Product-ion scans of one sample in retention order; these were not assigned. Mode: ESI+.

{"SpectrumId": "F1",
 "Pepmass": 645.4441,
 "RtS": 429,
 "peak_mz": [104.1053, 135.0049, 293.0939, 298.9353, 304.9143, 315.2345, 316.8798, 461.3144, 516.7632, 561.3618],
 "rel_int": [100, 22, 22, 23, 22, 25, 26, 22, 23, 22]}

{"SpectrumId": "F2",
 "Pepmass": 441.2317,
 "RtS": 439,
 "peak_mz": [123.0383, 123.9628, 181.0826, 185.0788, 245.1143, 253.1098, 299.2486, 302.1475, 331.1114, 365.0380],
 "rel_int": [88, 58, 100, 54, 60, 61, 56, 65, 59, 64]}

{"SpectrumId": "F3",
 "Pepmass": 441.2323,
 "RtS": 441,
 "peak_mz": [109.0970, 135.0026, 201.1661, 248.2242, 261.1338, 315.1109, 320.2115, 325.1310, 327.1001, 385.2342],
 "rel_int": [100, 71, 59, 56, 60, 57, 56, 67, 62, 66]}

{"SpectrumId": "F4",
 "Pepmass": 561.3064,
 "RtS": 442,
 "peak_mz": [135.0026, 195.0022, 367.3237, 368.3317, 392.2737, 405.2850, 407.2867, 423.2118, 501.2907, 561.3074],
 "rel_int": [23, 100, 32, 14, 15, 14, 14, 14, 15, 18]}

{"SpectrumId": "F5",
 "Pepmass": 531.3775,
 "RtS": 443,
 "peak_mz": [91.9789, 133.0857, 139.0422, 235.0925, 243.9598, 324.8905, 371.2010, 481.2787, 505.2468, 531.3837],
 "rel_int": [14, 14, 12, 12, 12, 11, 16, 12, 12, 100]}

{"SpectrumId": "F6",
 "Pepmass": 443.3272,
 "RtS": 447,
 "peak_mz": [168.9263, 267.0589, 289.8865, 295.1795, 320.1974, 332.1225, 383.2292, 423.2079, 441.1547, 443.3333],
 "rel_int": [15, 14, 14, 16, 13, 12, 12, 13, 14, 100]}

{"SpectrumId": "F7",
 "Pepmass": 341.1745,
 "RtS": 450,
 "peak_mz": [93.0663, 112.9831, 145.1021, 147.0488, 166.0337, 175.0447, 180.1039, 217.0523, 223.0648, 245.0833],
 "rel_int": [62, 58, 91, 96, 100, 68, 63, 62, 68, 71]}

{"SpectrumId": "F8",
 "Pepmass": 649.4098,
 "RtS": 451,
 "peak_mz": [136.1057, 181.1363, 326.1976, 347.1950, 348.1991, 348.3037, 388.0561, 396.4199, 536.3406, 587.4852],
 "rel_int": [6, 5, 8, 100, 39, 6, 5, 5, 6, 5]}

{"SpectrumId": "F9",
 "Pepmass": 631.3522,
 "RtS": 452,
 "peak_mz": [121.0632, 121.1011, 133.1009, 149.0954, 171.1185, 201.0951, 211.1489, 225.1638, 237.1701, 238.1671],
 "rel_int": [45, 60, 52, 86, 47, 43, 100, 41, 50, 40]}

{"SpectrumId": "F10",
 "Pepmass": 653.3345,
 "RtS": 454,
 "peak_mz": [121.0989, 420.2078, 557.3019, 575.3124, 576.3150, 591.3453, 593.3184, 609.3481, 635.3356, 636.3384],
 "rel_int": [28, 25, 25, 100, 36, 21, 55, 40, 35, 29]}

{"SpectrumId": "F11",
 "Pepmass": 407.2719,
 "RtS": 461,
 "peak_mz": [107.0842, 138.0470, 140.0700, 140.9543, 149.0202, 224.0842, 242.9264, 281.1733, 295.1507, 324.1671],
 "rel_int": [66, 91, 68, 61, 62, 74, 96, 71, 100, 69]}

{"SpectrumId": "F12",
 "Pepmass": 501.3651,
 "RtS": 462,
 "peak_mz": [115.0745, 154.0422, 163.0680, 176.9612, 185.1552, 202.0541, 257.1237, 289.1440, 324.2101, 351.2252],
 "rel_int": [85, 68, 74, 82, 100, 78, 79, 81, 69, 69]}

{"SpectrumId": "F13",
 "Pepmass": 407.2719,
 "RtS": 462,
 "peak_mz": [123.0806, 133.0997, 135.1187, 169.0475, 185.9955, 194.0525, 271.1732, 275.9063, 281.1696, 295.1548],
 "rel_int": [17, 18, 17, 18, 17, 20, 18, 33, 59, 100]}

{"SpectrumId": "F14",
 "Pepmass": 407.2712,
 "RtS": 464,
 "peak_mz": [104.1081, 116.0539, 132.9891, 149.0259, 178.1007, 201.1744, 281.1717, 290.1776, 295.1531, 407.2761],
 "rel_int": [11, 13, 11, 35, 12, 17, 17, 13, 49, 100]}

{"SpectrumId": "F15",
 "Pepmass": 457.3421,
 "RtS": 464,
 "peak_mz": [162.9402, 171.0122, 181.0851, 185.0136, 186.1360, 262.9312, 311.1944, 332.2056, 412.2496, 457.3487],
 "rel_int": [8, 9, 8, 7, 7, 11, 7, 8, 8, 100]}

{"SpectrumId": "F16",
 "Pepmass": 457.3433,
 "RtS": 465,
 "peak_mz": [137.0639, 220.9337, 249.2035, 295.1964, 314.2036, 331.2126, 342.9890, 369.2286, 407.4112, 457.3499],
 "rel_int": [11, 12, 9, 9, 10, 14, 9, 10, 10, 100]}

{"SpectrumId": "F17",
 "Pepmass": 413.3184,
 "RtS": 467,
 "peak_mz": [105.0690, 107.9671, 270.9727, 295.1947, 314.0451, 317.2096, 365.3804, 367.1897, 368.2019, 413.3234],
 "rel_int": [12, 28, 12, 11, 15, 13, 11, 30, 15, 100]}

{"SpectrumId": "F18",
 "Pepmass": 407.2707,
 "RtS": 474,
 "peak_mz": [107.0858, 131.0837, 137.0967, 158.1092, 169.0463, 203.1808, 281.1712, 281.2196, 295.1471, 315.2570],
 "rel_int": [21, 65, 25, 23, 73, 34, 100, 21, 57, 26]}

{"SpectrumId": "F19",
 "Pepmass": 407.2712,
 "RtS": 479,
 "peak_mz": [121.0985, 135.0022, 139.0792, 214.9221, 237.1558, 281.1727, 295.1569, 295.2023, 405.3277, 407.2730],
 "rel_int": [14, 15, 15, 14, 15, 15, 14, 15, 18, 100]}

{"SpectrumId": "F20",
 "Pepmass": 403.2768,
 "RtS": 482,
 "peak_mz": [121.0267, 165.0225, 184.0999, 205.1174, 273.1654, 313.1710, 363.3083, 385.1992, 385.2706, 386.2690],
 "rel_int": [16, 16, 17, 16, 21, 19, 16, 17, 100, 27]}

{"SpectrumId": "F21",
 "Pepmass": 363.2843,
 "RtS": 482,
 "peak_mz": [109.0647, 123.0816, 124.0814, 135.0816, 137.1292, 147.1187, 179.1434, 180.1441, 193.1605, 289.2155],
 "rel_int": [10, 20, 4, 5, 4, 4, 100, 12, 4, 5]}

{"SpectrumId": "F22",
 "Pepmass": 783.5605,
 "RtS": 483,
 "peak_mz": [385.2740, 386.2704, 387.2734, 401.1729, 403.2816, 403.4972, 404.2872, 405.2912, 407.2768, 408.2755],
 "rel_int": [10, 3, 4, 3, 100, 3, 41, 5, 17, 3]}

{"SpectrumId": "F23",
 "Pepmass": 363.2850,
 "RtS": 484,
 "peak_mz": [121.1015, 123.0803, 133.1027, 135.1187, 137.0951, 149.1345, 179.1438, 180.1453, 307.2260, 363.2854],
 "rel_int": [11, 69, 10, 9, 8, 9, 100, 12, 17, 14]}

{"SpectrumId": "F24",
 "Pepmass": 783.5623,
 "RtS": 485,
 "peak_mz": [226.9376, 226.9575, 379.6570, 401.1648, 403.2790, 404.2831, 407.2794, 427.2452, 428.2560, 621.1506],
 "rel_int": [13, 13, 11, 13, 100, 27, 19, 11, 11, 11]}

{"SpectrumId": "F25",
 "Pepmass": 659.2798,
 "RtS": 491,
 "peak_mz": [139.1151, 158.9665, 170.0665, 214.1273, 226.9560, 239.0824, 293.0977, 445.4836, 482.8170, 659.2842],
 "rel_int": [16, 19, 15, 13, 13, 14, 18, 13, 14, 100]}

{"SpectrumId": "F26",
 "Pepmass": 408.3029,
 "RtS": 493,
 "peak_mz": [136.0729, 137.0851, 164.1053, 178.1208, 179.1249, 192.1335, 206.1496, 250.1796, 251.1801, 266.1697],
 "rel_int": [59, 22, 49, 30, 29, 24, 33, 100, 27, 33]}

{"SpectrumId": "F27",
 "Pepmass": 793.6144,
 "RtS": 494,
 "peak_mz": [178.1216, 206.1502, 220.1615, 221.1759, 250.1781, 251.1812, 266.1750, 334.3173, 362.3017, 408.3125],
 "rel_int": [14, 14, 14, 100, 73, 20, 49, 12, 16, 24]}

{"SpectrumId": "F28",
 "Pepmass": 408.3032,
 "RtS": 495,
 "peak_mz": [95.0309, 122.0599, 136.0734, 151.0966, 164.1055, 178.1162, 192.1408, 250.1782, 251.1836, 266.1662],
 "rel_int": [23, 27, 37, 22, 23, 36, 36, 100, 28, 38]}

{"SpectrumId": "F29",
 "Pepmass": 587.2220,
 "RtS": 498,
 "peak_mz": [209.0783, 246.9498, 301.2112, 351.1756, 363.2910, 499.2052, 527.1984, 543.2405, 544.2548, 587.2303],
 "rel_int": [8, 8, 8, 9, 9, 8, 9, 13, 10, 100]}

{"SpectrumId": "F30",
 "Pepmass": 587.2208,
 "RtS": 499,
 "peak_mz": [295.9427, 302.1996, 307.1602, 441.2511, 483.2206, 511.2121, 527.2294, 543.2322, 545.2303, 587.2274],
 "rel_int": [8, 7, 7, 8, 9, 16, 11, 12, 11, 100]}

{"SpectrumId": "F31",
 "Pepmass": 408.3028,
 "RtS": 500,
 "peak_mz": [122.0562, 136.0758, 150.0890, 164.1066, 178.1205, 192.1393, 206.1499, 221.1764, 250.1778, 295.1438],
 "rel_int": [22, 22, 58, 50, 62, 31, 33, 41, 100, 23]}

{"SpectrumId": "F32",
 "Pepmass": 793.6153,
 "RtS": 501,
 "peak_mz": [164.1026, 206.1552, 220.1669, 221.1772, 222.1869, 244.9769, 250.1789, 266.1716, 294.1542, 409.2864],
 "rel_int": [25, 26, 27, 100, 31, 24, 63, 54, 24, 25]}

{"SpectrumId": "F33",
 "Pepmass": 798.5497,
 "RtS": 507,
 "peak_mz": [117.0702, 149.1339, 184.0733, 226.9538, 245.0955, 263.1251, 331.2218, 333.2186, 633.4595, 780.5369],
 "rel_int": [15, 15, 100, 23, 15, 15, 19, 15, 16, 21]}

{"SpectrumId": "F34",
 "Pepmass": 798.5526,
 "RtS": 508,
 "peak_mz": [135.1115, 155.0687, 184.0732, 186.0813, 223.1314, 240.1823, 330.9487, 332.2451, 375.3036, 780.5554],
 "rel_int": [15, 13, 100, 13, 14, 16, 14, 14, 14, 23]}

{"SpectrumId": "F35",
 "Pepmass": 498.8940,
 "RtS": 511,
 "peak_mz": [121.0351, 158.9648, 181.0955, 192.9193, 195.1453, 226.9508, 294.9633, 393.2234, 463.2474, 497.2804],
 "rel_int": [17, 57, 22, 16, 24, 100, 20, 17, 30, 17]}

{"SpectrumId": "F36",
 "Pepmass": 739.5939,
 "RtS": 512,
 "peak_mz": [354.8918, 378.2695, 381.1742, 381.2985, 382.2992, 394.2425, 398.8874, 466.8900, 635.8730, 737.6176],
 "rel_int": [5, 6, 7, 100, 16, 7, 11, 8, 6, 6]}

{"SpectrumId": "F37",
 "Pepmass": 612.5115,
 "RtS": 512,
 "peak_mz": [177.1615, 200.9511, 261.1655, 267.2633, 297.2064, 306.2846, 315.9093, 326.2327, 428.1920, 612.5146],
 "rel_int": [19, 17, 18, 17, 24, 16, 17, 18, 17, 100]}

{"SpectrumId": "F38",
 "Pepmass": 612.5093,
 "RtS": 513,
 "peak_mz": [90.9794, 177.1706, 200.9490, 252.9085, 291.1786, 297.2045, 298.2057, 309.2070, 344.9265, 360.8708],
 "rel_int": [48, 37, 42, 40, 43, 100, 35, 44, 36, 36]}

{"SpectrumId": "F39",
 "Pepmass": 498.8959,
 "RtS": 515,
 "peak_mz": [156.1454, 158.9649, 159.0008, 221.0868, 226.9505, 227.1377, 288.0281, 341.1897, 341.2467, 381.1773],
 "rel_int": [17, 36, 14, 16, 100, 15, 18, 16, 15, 15]}

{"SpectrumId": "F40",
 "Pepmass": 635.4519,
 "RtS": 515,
 "peak_mz": [109.1008, 136.1283, 158.9648, 161.1304, 226.9525, 333.2379, 334.2377, 346.1093, 421.3128, 635.4551],
 "rel_int": [33, 19, 20, 26, 100, 19, 18, 18, 18, 22]}

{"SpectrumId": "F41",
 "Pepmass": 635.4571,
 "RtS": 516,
 "peak_mz": [171.1188, 173.1293, 226.9528, 242.9253, 277.1364, 294.8578, 333.2391, 538.3694, 633.8876, 635.4513],
 "rel_int": [29, 21, 100, 19, 20, 20, 47, 21, 22, 24]}

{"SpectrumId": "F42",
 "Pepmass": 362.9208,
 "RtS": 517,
 "peak_mz": [91.0629, 149.0257, 150.0270, 158.9661, 165.0581, 205.1570, 237.1073, 331.2739, 345.1556, 361.2476],
 "rel_int": [27, 23, 27, 100, 25, 24, 23, 34, 24, 46]}

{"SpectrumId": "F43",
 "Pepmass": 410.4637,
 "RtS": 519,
 "peak_mz": [104.1061, 124.9975, 128.1387, 131.0864, 135.1136, 242.2900, 261.1433, 301.1449, 324.2483, 393.2344],
 "rel_int": [80, 92, 87, 77, 70, 76, 73, 76, 82, 100]}

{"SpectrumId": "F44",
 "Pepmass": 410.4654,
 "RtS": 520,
 "peak_mz": [140.9610, 189.0394, 199.9798, 214.2556, 242.2843, 246.2126, 270.3116, 351.1798, 367.0298, 371.1846],
 "rel_int": [90, 78, 85, 75, 87, 75, 79, 79, 75, 100]}

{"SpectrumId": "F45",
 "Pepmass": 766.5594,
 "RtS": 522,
 "peak_mz": [184.0748, 185.0756, 276.9382, 294.9301, 358.9345, 406.3197, 423.0240, 424.8884, 464.3676, 766.5691],
 "rel_int": [100, 10, 9, 8, 12, 9, 8, 11, 11, 11]}

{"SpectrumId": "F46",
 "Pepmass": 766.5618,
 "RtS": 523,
 "peak_mz": [103.0327, 184.0744, 185.0712, 226.9514, 288.9166, 401.2284, 444.2111, 519.8849, 763.4556, 766.5727],
 "rel_int": [8, 100, 16, 22, 11, 7, 10, 8, 8, 11]}

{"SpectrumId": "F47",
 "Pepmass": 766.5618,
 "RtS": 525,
 "peak_mz": [158.9637, 184.0734, 186.0791, 226.9527, 294.9605, 408.2873, 456.8412, 490.8652, 598.4075, 766.5567],
 "rel_int": [10, 100, 11, 10, 6, 7, 6, 6, 7, 10]}

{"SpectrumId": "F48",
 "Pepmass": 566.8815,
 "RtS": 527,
 "peak_mz": [128.9535, 151.0749, 158.9645, 226.9516, 294.9315, 362.9280, 363.2381, 430.9131, 473.7986, 564.3023],
 "rel_int": [16, 19, 22, 100, 16, 21, 24, 18, 21, 16]}

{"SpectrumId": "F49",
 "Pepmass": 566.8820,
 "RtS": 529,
 "peak_mz": [158.9638, 209.0783, 226.9513, 294.9420, 360.8559, 361.3022, 362.9263, 415.2172, 430.9182, 565.3629],
 "rel_int": [15, 29, 100, 20, 16, 15, 20, 16, 14, 19]}

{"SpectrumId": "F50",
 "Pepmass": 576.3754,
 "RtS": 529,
 "peak_mz": [106.0586, 137.0592, 200.9629, 202.9540, 226.9556, 250.1532, 284.9470, 511.3397, 533.2336, 576.3834],
 "rel_int": [15, 13, 15, 15, 16, 15, 14, 14, 15, 100]}

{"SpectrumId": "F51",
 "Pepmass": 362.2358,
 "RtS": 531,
 "peak_mz": [90.9721, 104.9672, 119.0818, 140.9593, 158.9619, 161.0435, 179.1040, 193.1470, 240.0552, 360.3013],
 "rel_int": [79, 89, 79, 76, 70, 71, 67, 100, 83, 68]}

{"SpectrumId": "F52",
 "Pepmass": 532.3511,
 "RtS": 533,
 "peak_mz": [195.1046, 242.9168, 259.9156, 325.1924, 388.8568, 395.1297, 472.7341, 473.3618, 478.9378, 494.8119],
 "rel_int": [90, 78, 83, 73, 84, 78, 89, 75, 100, 92]}

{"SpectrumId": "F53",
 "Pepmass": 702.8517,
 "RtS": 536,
 "peak_mz": [158.9678, 174.1000, 223.1017, 226.9531, 255.1198, 288.2457, 294.9359, 362.9276, 418.8470, 488.8706],
 "rel_int": [35, 22, 18, 100, 23, 22, 50, 21, 18, 19]}

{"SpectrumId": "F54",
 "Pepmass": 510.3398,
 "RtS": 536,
 "peak_mz": [175.9509, 288.9185, 311.0301, 357.1346, 376.9363, 441.2136, 475.2857, 508.3389, 508.5384, 510.3463],
 "rel_int": [15, 14, 18, 16, 14, 16, 15, 27, 20, 100]}

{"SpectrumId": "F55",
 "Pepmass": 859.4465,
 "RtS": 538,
 "peak_mz": [158.9673, 216.9300, 226.9541, 242.9236, 293.1362, 692.8024, 788.5671, 791.4697, 792.4879, 793.4730],
 "rel_int": [19, 18, 30, 18, 20, 18, 25, 100, 59, 33]}

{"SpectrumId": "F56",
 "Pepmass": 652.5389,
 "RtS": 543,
 "peak_mz": [135.1161, 158.9714, 189.1691, 226.9532, 227.9522, 243.9423, 291.1892, 380.9148, 461.3575, 582.8921],
 "rel_int": [57, 49, 49, 100, 54, 59, 53, 50, 49, 53]}

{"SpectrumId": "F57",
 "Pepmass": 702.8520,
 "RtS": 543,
 "peak_mz": [158.9588, 221.1765, 226.9510, 288.9183, 292.9238, 294.9383, 362.9241, 417.2801, 431.9197, 559.4730],
 "rel_int": [21, 19, 100, 18, 19, 19, 25, 16, 18, 19]}

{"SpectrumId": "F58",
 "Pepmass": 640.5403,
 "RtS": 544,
 "peak_mz": [175.1492, 177.1623, 178.1761, 195.1797, 249.1597, 297.2068, 298.2082, 351.1757, 638.5435, 640.5489],
 "rel_int": [8, 13, 8, 11, 8, 21, 20, 8, 8, 100]}

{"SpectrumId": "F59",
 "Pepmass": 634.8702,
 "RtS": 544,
 "peak_mz": [226.9509, 322.1378, 353.0878, 362.9288, 414.8931, 428.8933, 430.9102, 437.8796, 519.9036, 631.5009],
 "rel_int": [100, 19, 21, 44, 18, 19, 35, 22, 30, 17]}

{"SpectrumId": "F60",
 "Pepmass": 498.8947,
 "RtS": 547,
 "peak_mz": [127.1136, 158.9647, 226.9512, 250.9471, 276.9248, 297.8388, 354.9000, 469.3554, 496.5877, 497.2754],
 "rel_int": [23, 100, 55, 19, 16, 15, 22, 16, 14, 13]}

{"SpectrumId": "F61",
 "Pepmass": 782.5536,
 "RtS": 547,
 "peak_mz": [155.9670, 184.0755, 226.9542, 227.9612, 294.9436, 310.9351, 362.9317, 690.3502, 764.5634, 764.8204],
 "rel_int": [15, 100, 16, 15, 15, 14, 23, 14, 34, 15]}

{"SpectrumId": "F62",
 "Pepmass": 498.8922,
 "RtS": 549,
 "peak_mz": [158.9657, 159.9699, 184.0731, 221.0819, 226.9504, 230.9307, 236.9240, 252.8678, 316.2534, 364.9015],
 "rel_int": [100, 15, 22, 19, 35, 22, 17, 19, 17, 19]}

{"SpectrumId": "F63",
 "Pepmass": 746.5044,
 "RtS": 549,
 "peak_mz": [158.9690, 200.9514, 226.9572, 249.1159, 270.9797, 336.9263, 404.9177, 407.2430, 407.2757, 566.8835],
 "rel_int": [34, 27, 39, 24, 26, 100, 44, 28, 69, 25]}

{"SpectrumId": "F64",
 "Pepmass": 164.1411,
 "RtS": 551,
 "peak_mz": [106.0687, 120.0808, 121.0775, 134.0969, 134.1230, 135.1033, 136.1133, 148.1130, 149.1199, 164.1434],
 "rel_int": [17, 19, 15, 67, 21, 100, 22, 37, 18, 45]}

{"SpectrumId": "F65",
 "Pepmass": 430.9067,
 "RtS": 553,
 "peak_mz": [109.1016, 109.1259, 137.0613, 140.9587, 158.9643, 226.9538, 239.0940, 265.1137, 311.2959, 393.3035],
 "rel_int": [38, 21, 19, 19, 100, 37, 20, 23, 19, 18]}

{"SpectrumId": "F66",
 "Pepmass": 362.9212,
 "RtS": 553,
 "peak_mz": [90.9787, 149.0267, 158.9630, 226.9515, 240.0613, 291.1987, 295.1857, 361.1691, 361.2351, 361.3582],
 "rel_int": [23, 22, 100, 61, 22, 23, 19, 31, 36, 27]}

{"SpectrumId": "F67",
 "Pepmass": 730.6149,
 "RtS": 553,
 "peak_mz": [200.9535, 216.9198, 226.9528, 265.9699, 378.9114, 393.2984, 393.3570, 393.3893, 394.2982, 395.2940],
 "rel_int": [12, 7, 17, 7, 7, 100, 9, 8, 28, 8]}

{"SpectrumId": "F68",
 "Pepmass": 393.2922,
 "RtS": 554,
 "peak_mz": [114.1366, 149.0234, 150.0307, 151.0257, 180.1410, 279.2177, 281.1751, 333.1384, 391.1312, 393.2874],
 "rel_int": [11, 100, 14, 13, 16, 12, 12, 14, 10, 63]}

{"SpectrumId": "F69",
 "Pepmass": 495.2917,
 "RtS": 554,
 "peak_mz": [158.9655, 226.9524, 318.8008, 360.3303, 369.2437, 381.2950, 409.8086, 457.3643, 484.4003, 495.2990],
 "rel_int": [13, 6, 4, 3, 3, 4, 4, 4, 4, 100]}

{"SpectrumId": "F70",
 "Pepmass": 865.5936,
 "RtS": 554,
 "peak_mz": [301.1483, 393.2971, 394.2965, 411.3127, 437.2170, 495.0716, 495.3022, 496.2996, 511.2942, 566.8776],
 "rel_int": [10, 86, 30, 9, 10, 8, 100, 38, 8, 8]}

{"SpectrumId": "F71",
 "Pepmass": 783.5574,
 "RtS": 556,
 "peak_mz": [184.0753, 200.9612, 226.9493, 309.1795, 310.9190, 393.2977, 413.2681, 414.2586, 446.9338, 668.8102],
 "rel_int": [26, 22, 17, 17, 28, 100, 87, 18, 20, 18]}

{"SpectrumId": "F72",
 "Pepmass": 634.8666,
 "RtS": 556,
 "peak_mz": [158.9654, 226.9518, 237.1323, 265.9673, 279.1716, 294.1855, 296.1207, 362.8513, 363.8490, 495.4356],
 "rel_int": [18, 100, 10, 12, 11, 11, 11, 11, 13, 10]}

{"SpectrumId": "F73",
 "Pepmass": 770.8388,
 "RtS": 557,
 "peak_mz": [184.0737, 185.0765, 226.9514, 310.9204, 336.9284, 362.9265, 413.2699, 430.9112, 560.8141, 766.5798],
 "rel_int": [61, 36, 100, 18, 22, 32, 56, 18, 18, 19]}

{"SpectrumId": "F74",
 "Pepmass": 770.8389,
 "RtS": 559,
 "peak_mz": [159.9668, 184.0732, 226.9539, 294.9419, 336.9205, 362.9248, 413.2558, 430.9142, 498.8836, 659.8240],
 "rel_int": [19, 100, 63, 32, 19, 77, 24, 64, 20, 19]}

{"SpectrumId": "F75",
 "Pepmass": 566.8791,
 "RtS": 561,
 "peak_mz": [90.9758, 107.9838, 158.9655, 172.0317, 226.9529, 227.9585, 235.1233, 247.9206, 564.3657, 564.8480],
 "rel_int": [14, 14, 21, 12, 100, 21, 12, 12, 12, 14]}

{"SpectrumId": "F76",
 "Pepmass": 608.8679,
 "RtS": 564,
 "peak_mz": [137.0970, 200.9530, 202.9595, 211.0989, 226.9566, 242.9451, 251.1057, 321.8602, 336.9209, 410.8143],
 "rel_int": [15, 100, 18, 13, 13, 14, 14, 15, 21, 14]}

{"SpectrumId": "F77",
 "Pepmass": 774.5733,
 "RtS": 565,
 "peak_mz": [184.0818, 185.1088, 226.9499, 228.9538, 294.9323, 362.9254, 363.9307, 413.2658, 430.9128, 746.3207],
 "rel_int": [46, 39, 99, 41, 43, 100, 38, 52, 63, 45]}

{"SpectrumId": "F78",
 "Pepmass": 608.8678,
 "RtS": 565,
 "peak_mz": [135.0015, 140.9639, 200.9528, 226.9518, 247.0972, 270.9781, 310.9302, 327.2159, 336.9336, 430.9364],
 "rel_int": [9, 9, 100, 22, 9, 16, 10, 11, 23, 10]}

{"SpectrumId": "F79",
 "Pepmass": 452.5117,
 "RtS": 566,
 "peak_mz": [184.8950, 200.9576, 215.0166, 226.9530, 262.1501, 288.1276, 293.1830, 315.1892, 319.0913, 413.2658],
 "rel_int": [89, 90, 80, 72, 72, 84, 92, 66, 100, 69]}

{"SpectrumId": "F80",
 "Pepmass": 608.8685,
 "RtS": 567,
 "peak_mz": [200.9526, 200.9770, 211.1437, 226.9538, 267.1466, 268.9350, 299.2347, 305.9020, 554.3908, 606.8939],
 "rel_int": [100, 18, 14, 19, 14, 13, 15, 14, 15, 14]}

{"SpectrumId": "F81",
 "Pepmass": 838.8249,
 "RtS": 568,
 "peak_mz": [109.1011, 158.9648, 226.9499, 227.9550, 294.9092, 362.9287, 363.9359, 430.9188, 498.9015, 509.3117],
 "rel_int": [17, 22, 84, 18, 19, 33, 27, 100, 33, 18]}

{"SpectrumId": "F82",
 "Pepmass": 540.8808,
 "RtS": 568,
 "peak_mz": [129.9904, 135.0003, 200.9524, 203.0106, 226.8775, 261.1401, 334.9718, 336.9197, 441.2379, 537.6127],
 "rel_int": [17, 22, 100, 15, 15, 16, 21, 23, 18, 26]}

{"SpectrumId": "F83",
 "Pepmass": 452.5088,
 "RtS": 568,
 "peak_mz": [125.0219, 129.9882, 228.2766, 242.2781, 307.1598, 313.1637, 363.2187, 385.1638, 403.2001, 431.9151],
 "rel_int": [78, 94, 88, 77, 75, 91, 100, 86, 77, 84]}

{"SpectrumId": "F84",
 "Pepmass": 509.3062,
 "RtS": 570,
 "peak_mz": [153.1639, 158.9640, 166.1598, 254.2782, 262.8899, 360.2745, 397.7884, 405.1895, 441.1343, 447.1109],
 "rel_int": [88, 100, 67, 82, 87, 79, 75, 85, 67, 90]}

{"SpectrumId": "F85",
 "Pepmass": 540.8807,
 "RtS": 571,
 "peak_mz": [123.1180, 132.9872, 140.0816, 181.0857, 200.9535, 221.0822, 259.1186, 297.1494, 508.8282, 538.6123],
 "rel_int": [10, 9, 10, 10, 100, 9, 9, 12, 9, 11]}

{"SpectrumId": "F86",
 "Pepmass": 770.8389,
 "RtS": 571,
 "peak_mz": [132.0502, 184.0717, 226.9521, 227.9526, 294.9441, 301.1389, 362.9258, 413.2754, 430.9199, 431.9195],
 "rel_int": [18, 28, 100, 19, 20, 15, 60, 14, 34, 22]}

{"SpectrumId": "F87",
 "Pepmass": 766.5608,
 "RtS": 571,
 "peak_mz": [90.9740, 146.9790, 158.9652, 184.0734, 185.0749, 226.9537, 239.1474, 268.9262, 395.8817, 681.3453],
 "rel_int": [20, 22, 33, 100, 24, 28, 21, 19, 19, 18]}

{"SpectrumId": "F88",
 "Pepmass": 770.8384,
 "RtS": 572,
 "peak_mz": [158.9629, 184.0732, 226.9533, 362.9262, 413.2705, 430.9207, 431.9286, 498.9024, 566.8903, 767.5847],
 "rel_int": [16, 36, 100, 45, 28, 37, 13, 19, 16, 15]}

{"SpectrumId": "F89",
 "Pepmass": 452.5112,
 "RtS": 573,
 "peak_mz": [225.1159, 253.8627, 257.3149, 267.1244, 291.1896, 315.1999, 390.2747, 412.2629, 436.2284, 436.2949],
 "rel_int": [97, 94, 77, 100, 80, 80, 75, 83, 69, 75]}

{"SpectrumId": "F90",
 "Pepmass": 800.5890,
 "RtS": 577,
 "peak_mz": [200.9472, 226.9516, 265.9695, 294.9449, 362.9347, 430.9147, 441.2854, 462.8980, 463.8854, 592.8249],
 "rel_int": [100, 66, 63, 74, 58, 78, 88, 55, 66, 73]}

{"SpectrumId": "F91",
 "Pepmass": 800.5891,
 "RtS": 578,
 "peak_mz": [191.1158, 200.9421, 226.9528, 227.9562, 235.1347, 256.9629, 282.9745, 420.9256, 555.1963, 800.5993],
 "rel_int": [14, 16, 22, 19, 18, 16, 16, 19, 16, 100]}

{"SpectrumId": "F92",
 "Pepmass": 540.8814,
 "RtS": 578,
 "peak_mz": [132.9867, 158.9624, 200.9509, 201.9568, 226.9475, 243.9499, 371.1656, 371.2462, 495.4078, 539.3444],
 "rel_int": [13, 18, 100, 14, 13, 12, 20, 12, 15, 12]}

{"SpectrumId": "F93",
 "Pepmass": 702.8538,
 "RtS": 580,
 "peak_mz": [109.0991, 123.0449, 158.9642, 162.9988, 200.9553, 226.9525, 294.9374, 309.1898, 362.9300, 422.2953],
 "rel_int": [11, 11, 13, 18, 11, 100, 15, 13, 17, 11]}

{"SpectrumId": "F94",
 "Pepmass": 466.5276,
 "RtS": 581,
 "peak_mz": [158.9664, 214.2554, 228.0214, 242.2853, 297.1524, 341.2040, 349.1944, 393.1851, 433.2236, 466.5345],
 "rel_int": [3, 2, 3, 4, 2, 2, 3, 2, 2, 100]}

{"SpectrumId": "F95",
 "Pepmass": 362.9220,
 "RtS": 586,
 "peak_mz": [90.9745, 91.0536, 107.0860, 158.9669, 160.9650, 164.9409, 226.9658, 233.1073, 240.0511, 260.2440],
 "rel_int": [60, 35, 26, 100, 33, 28, 33, 41, 27, 28]}

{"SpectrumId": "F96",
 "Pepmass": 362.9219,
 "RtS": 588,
 "peak_mz": [90.9736, 140.9593, 158.9646, 160.9652, 162.0477, 226.9578, 249.1130, 267.1342, 303.1557, 361.2280],
 "rel_int": [28, 28, 100, 26, 24, 56, 24, 30, 21, 24]}

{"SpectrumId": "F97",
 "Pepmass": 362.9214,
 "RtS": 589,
 "peak_mz": [90.9723, 158.9642, 161.0766, 226.9508, 231.0917, 231.1946, 240.0535, 249.1040, 305.1693, 361.3679],
 "rel_int": [10, 100, 10, 35, 8, 19, 15, 13, 19, 11]}

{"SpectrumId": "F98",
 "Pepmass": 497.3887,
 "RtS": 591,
 "peak_mz": [158.9658, 176.9825, 191.0261, 209.0820, 226.9513, 279.1559, 298.9228, 320.8792, 359.1431, 362.3409],
 "rel_int": [100, 9, 10, 11, 74, 9, 13, 10, 9, 9]}

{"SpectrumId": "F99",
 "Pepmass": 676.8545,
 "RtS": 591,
 "peak_mz": [200.9543, 218.9306, 226.9515, 235.1330, 240.9176, 268.9442, 277.1378, 336.9265, 404.9113, 466.5374],
 "rel_int": [100, 16, 37, 14, 13, 13, 14, 54, 16, 17]}

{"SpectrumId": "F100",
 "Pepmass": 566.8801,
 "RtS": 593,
 "peak_mz": [128.9555, 158.9641, 159.9743, 208.9457, 219.0267, 226.9510, 238.9620, 282.1217, 294.9391, 363.8484],
 "rel_int": [6, 54, 5, 5, 6, 100, 7, 6, 11, 6]}

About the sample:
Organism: Acropora yongei
MS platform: maXis
Material: coral tissue extract
Method: C18 UPLC, positive ESI, maXis Q-TOF
Extract: 70% methanol
Data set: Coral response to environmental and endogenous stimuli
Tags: coral, bleaching, growth, ontogeny
